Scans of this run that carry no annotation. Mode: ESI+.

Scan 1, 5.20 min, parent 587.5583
strong (>30%): 587.553
medium (5-30%): 584.266 550.278 508.954 487.071 484.822 288.116 219.179 177.036 80.948

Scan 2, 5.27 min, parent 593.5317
strong (>30%): 593.535
medium (5-30%): 576.514 575.519 537.388 511.455 442.843 393.351 263.231 245.222 195.103

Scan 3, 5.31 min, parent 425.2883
strong (>30%): 425.284
medium (5-30%): 389.348 385.234 357.813 356.339 291.900 269.098 261.878 237.046 203.180

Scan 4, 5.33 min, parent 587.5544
strong (>30%): 587.547
medium (5-30%): 531.357 441.323 419.359 410.310 385.162 353.267 299.136 277.216 120.937

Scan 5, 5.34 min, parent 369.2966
strong (>30%): 369.299
medium (5-30%): 322.976 306.245 264.267 262.265 256.836 201.165 138.902 96.924

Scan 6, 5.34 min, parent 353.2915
strong (>30%): 349.320 331.305 313.290
medium (5-30%): 332.310 196.232 147.080 131.087 99.063 90.976 77.005

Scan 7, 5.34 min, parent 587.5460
strong (>30%): 587.553
medium (5-30%): 307.182 257.147 254.815 225.044
weak (<5%): 568.394 525.364 513.723 472.333 294.926

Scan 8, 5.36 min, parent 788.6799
strong (>30%): 184.072
medium (5-30%): 788.672

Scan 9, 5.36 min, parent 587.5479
strong (>30%): 587.548
weak (<5%): 585.559 585.390 506.744 472.905 463.348 344.764 299.143 247.954 141.088

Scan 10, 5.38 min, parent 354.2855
strong (>30%): 331.301
medium (5-30%): 332.303 313.290 227.228 145.097 135.083 131.087 129.073 77.005 75.025

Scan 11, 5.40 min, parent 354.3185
strong (>30%): 331.302 313.290 147.082
medium (5-30%): 332.296 295.279 264.268 255.222 131.090 113.077 75.026

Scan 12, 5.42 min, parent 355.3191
strong (>30%): 332.311 331.305 99.062
medium (5-30%): 353.265 313.292 167.180 131.059 117.073 113.077 76.027

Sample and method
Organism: Homo sapiens
Mass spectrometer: maXis
Preparation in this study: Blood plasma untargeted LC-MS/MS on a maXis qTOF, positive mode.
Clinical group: after antibiotics
Material: blood plasma
Time: 005 min after dosing
Treatment: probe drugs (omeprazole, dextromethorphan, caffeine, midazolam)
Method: LC-MS/MS positive mode maXis
Project: INN - Drug Metabolism Blood
MassIVE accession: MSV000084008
